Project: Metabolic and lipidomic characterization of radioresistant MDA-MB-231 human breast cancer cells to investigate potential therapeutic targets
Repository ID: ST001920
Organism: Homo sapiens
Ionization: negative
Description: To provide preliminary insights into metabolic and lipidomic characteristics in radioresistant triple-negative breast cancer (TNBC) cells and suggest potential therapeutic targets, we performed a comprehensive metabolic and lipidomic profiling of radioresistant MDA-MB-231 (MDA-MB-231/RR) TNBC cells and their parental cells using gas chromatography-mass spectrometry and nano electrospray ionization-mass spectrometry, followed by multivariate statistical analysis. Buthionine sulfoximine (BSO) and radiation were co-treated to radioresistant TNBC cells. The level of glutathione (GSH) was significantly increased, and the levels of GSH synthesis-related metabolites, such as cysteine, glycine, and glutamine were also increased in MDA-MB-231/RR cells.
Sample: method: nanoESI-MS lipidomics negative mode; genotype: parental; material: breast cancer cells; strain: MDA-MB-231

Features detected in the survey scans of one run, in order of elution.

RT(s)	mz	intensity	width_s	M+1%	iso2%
61	759.4	4.4e3	3	-	-
61	579.2	3.1e3	8	-	-
61	641.2	2.6e3	11	-	-
61	873.7	2.5e3	3	-	-
61	1068.7	2.4e3	18	-	-
61	548.9	2.1e3	2	-	-
61	556.6	3.6e3	9	-	-
61	805.3	3.1e3	9	-	-
61	1062.5	2.7e3	10	-	-
61	506.9	2.6e3	9	-	-
61	1069.2	2.4e3	5	-	-
61	634.5	2.3e3	5	-	-
61	609.6	4.8e3	4	-	-
61	550.2	4.6e3	2	-	-
61	588.2	4.2e3	12	-	-
61	888.7	4.0e3	5	-	-
61	613.7	3.4e3	5	-	-
61	883.6	3.0e3	6	-	-
61	512.1	2.8e3	9	-	-
61	622.6	2.6e3	18	-	-
61	533.1	2.5e3	7	-	-
61	508.5	2.4e3	1	-	-
61	1057.5	2.1e3	3	-	-
61	560.1	4.9e3	13	-	-
61	859.8	2.6e3	1	-	-
61	548.1	2.3e3	15	-	-
61	1042.6	2.2e3	6	-	-
61	746.8	2.0e3	2	-	-
61	607.1	4.4e3	13	-	-
61	510.3	3.5e3	10	-	-
61	1042.8	2.1e3	2	-	-
61	890.6	2.1e3	4	-	-
62	807.9	5.4e3	24	-	-
62	835.5	4.6e3	2	-	-
62	538.7	4.2e3	3	-	-
62	579.7	3.0e3	2	-	-
62	642.2	2.9e3	3	-	-
62	751.5	2.7e3	4	-	-
62	775.6	2.7e3	5	-	-
62	615.4	2.6e3	2	-	-
62	624.3	2.5e3	5	-	-
62	816.4	2.4e3	4	-	-
62	602.1	2.2e3	6	-	-
62	620.1	2.1e3	3	-	-
62	775.6	2.8e3	7	-	-
62	844.4	2.7e3	8	-	-
62	601.1	2.4e3	8	-	-
62	638.0	2.2e3	4	-	-
62	640.1	3.4e3	13	-	-
62	538.2	4.8e3	4	-	-
62	590.2	4.4e3	5	-	-
62	1066.5	2.6e3	1	-	-
62	569.4	2.4e3	1	-	-
62	804.9	2.4e3	6	-	-
62	1060.9	2.1e3	5	-	-
62	1014.1	2.0e3	1	-	-
62	587.4	4.9e3	2	-	-
62	836.5	4.1e3	7	72	-
62	1039.4	3.0e3	6	98	-
62	626.2	3.0e3	7	-	-
62	790.8	2.9e3	3	-	-
62	774.5	2.9e3	5	-	-
62	1037.4	2.3e3	6	-	-
62	484.2	2.1e3	8	-	-
62	863.7	5.1e3	4	-	-
62	577.2	2.9e3	5	-	-
62	831.3	2.7e3	5	-	-
62	840.6	2.2e3	2	-	-
62	646.9	2.2e3	2	-	-
62	634.9	2.1e3	11	-	-
62	598.9	2.0e3	4	-	-
62	577.6	4.0e3	8	-	-
62	569.2	3.5e3	5	-	-
62	534.1	3.2e3	4	-	-
62	510.8	3.1e3	1	-	-
62	757.7	3.0e3	3	-	-
62	549.4	2.4e3	4	-	-
62	721.5	2.3e3	8	-	-
62	646.1	2.3e3	2	64	-
62	559.2	5.1e3	3	-	-
62	639.9	3.2e3	4	-	-
62	511.5	3.1e3	2	-	-
62	804.4	3.1e3	3	-	-
62	746.5	2.5e3	6	-	-
62	762.7	2.4e3	3	-	-
62	641.3	2.3e3	3	-	-
62	791.4	2.2e3	8	-	-
62	813.5	2.0e3	4	-	-
63	718.6	5.1e3	6	-	-
63	611.9	4.7e3	8	-	-
63	593.1	3.8e3	7	-	-
63	540.1	3.6e3	2	-	-
63	776.6	3.0e3	9	63	-
63	549.1	2.5e3	9	-	-
63	637.2	2.1e3	6	-	-
63	846.4	2.1e3	3	84	-
63	884.7	2.0e3	3	-	-
63	582.1	4.1e3	5	-	-
63	597.2	3.8e3	7	-	-
63	864.6	3.5e3	5	78	-
63	576.2	3.3e3	1	-	-
63	811.6	2.9e3	5	-	-
63	630.3	2.8e3	2	-	-
63	1063.4	2.4e3	16	-	-
63	1058.5	2.3e3	2	-	-
63	566.8	3.4e3	2	-	-
63	588.5	3.4e3	1	-	-
63	1041.6	2.8e3	8	-	-
63	630.1	2.7e3	7	-	-
63	591.6	2.4e3	1	-	-
63	598.9	2.3e3	7	-	-
63	1036.4	2.2e3	2	-	-
63	638.9	2.1e3	4	-	-
63	777.5	2.0e3	6	-	-
63	582.7	5.4e3	2	-	-
63	552.2	4.0e3	6	-	-
63	509.3	3.9e3	1	-	-
63	1014.5	2.3e3	10	-	-
63	857.6	2.1e3	2	-	-
63	718.7	4.0e3	2	-	-
63	844.5	2.4e3	7	-	-
63	628.3	2.3e3	13	-	-
63	859.7	2.2e3	1	-	-
63	639.1	2.1e3	11	-	-
63	888.6	4.2e3	4	-	-
63	836.0	3.6e3	1	-	-
63	861.8	3.5e3	2	-	-
63	818.7	3.5e3	2	-	-
63	833.6	3.2e3	10	-	-
63	719.6	3.1e3	4	-	-
63	792.4	2.8e3	4	81	-
63	601.1	2.5e3	2	-	-
63	508.3	2.2e3	7	-	-
63	576.6	2.1e3	5	-	-
63	1014.6	2.1e3	2	-	-
63	595.7	4.0e3	4	-	-
63	716.7	2.6e3	5	71	-
63	620.1	2.3e3	2	-	-
63	627.1	2.3e3	2	-	-
63	865.6	2.2e3	3	-	-
63	648.2	2.2e3	6	-	-
63	539.2	4.9e3	2	-	-
63	806.7	3.7e3	11	-	-
63	790.1	2.9e3	3	-	-
63	580.9	2.9e3	4	-	-
63	593.4	2.9e3	1	-	-
63	634.3	2.8e3	9	-	-
63	749.5	2.5e3	5	-	-
63	791.5	2.2e3	4	-	-
63	1011.7	2.2e3	1	-	-
63	766.5	2.1e3	4	-	-
63	857.5	2.1e3	4	-	-
64	818.5	5.4e3	12	-	-
64	835.8	5.0e3	4	-	-
64	747.7	4.9e3	1	-	-
64	758.0	4.3e3	3	-	-
64	510.7	3.9e3	5	-	-
64	808.3	3.9e3	1	-	-
64	762.4	3.7e3	5	-	-
64	580.0	3.4e3	3	-	-
64	820.5	3.2e3	2	-	-
64	776.8	2.3e3	3	-	-
64	1064.4	2.2e3	6	-	-
64	1038.1	2.2e3	2	-	-
64	558.1	3.7e3	10	-	-
64	590.9	2.9e3	4	-	-
64	623.2	2.2e3	6	-	-
64	604.9	2.0e3	2	-	-
64	838.5	2.6e3	5	-	-
64	638.1	2.2e3	3	-	-
64	611.1	5.1e3	7	-	-
64	549.8	3.0e3	3	-	-
64	837.4	2.7e3	1	-	-
64	883.6	2.7e3	10	59	-
64	619.0	2.1e3	9	-	-
64	616.6	4.3e3	3	-	-
64	784.0	4.0e3	8	-	-
64	600.2	3.3e3	4	56	-
64	744.6	2.1e3	10	-	-
64	748.6	4.9e3	3	-	-
64	862.6	3.3e3	7	-	-
64	806.4	3.1e3	7	-	-
64	834.1	2.7e3	1	-	-
64	773.5	2.2e3	7	-	-
64	1014.5	2.2e3	6	-	-
64	773.6	2.1e3	7	-	-
64	656.1	2.0e3	7	65	-
64	830.6	2.0e3	10	-	-
64	751.7	2.0e3	1	-	-
64	550.4	3.5e3	2	-	-
64	597.3	3.3e3	5	-	-
64	805.9	2.9e3	5	-	-
64	510.2	2.8e3	4	-	-
64	551.8	2.8e3	6	-	-
64	831.7	2.7e3	3	-	-
64	621.2	2.5e3	3	-	-
64	620.4	2.3e3	1	-	-
64	984.9	2.3e3	1	-	-
65	587.8	4.8e3	5	-	-
65	595.4	4.7e3	1	-	-
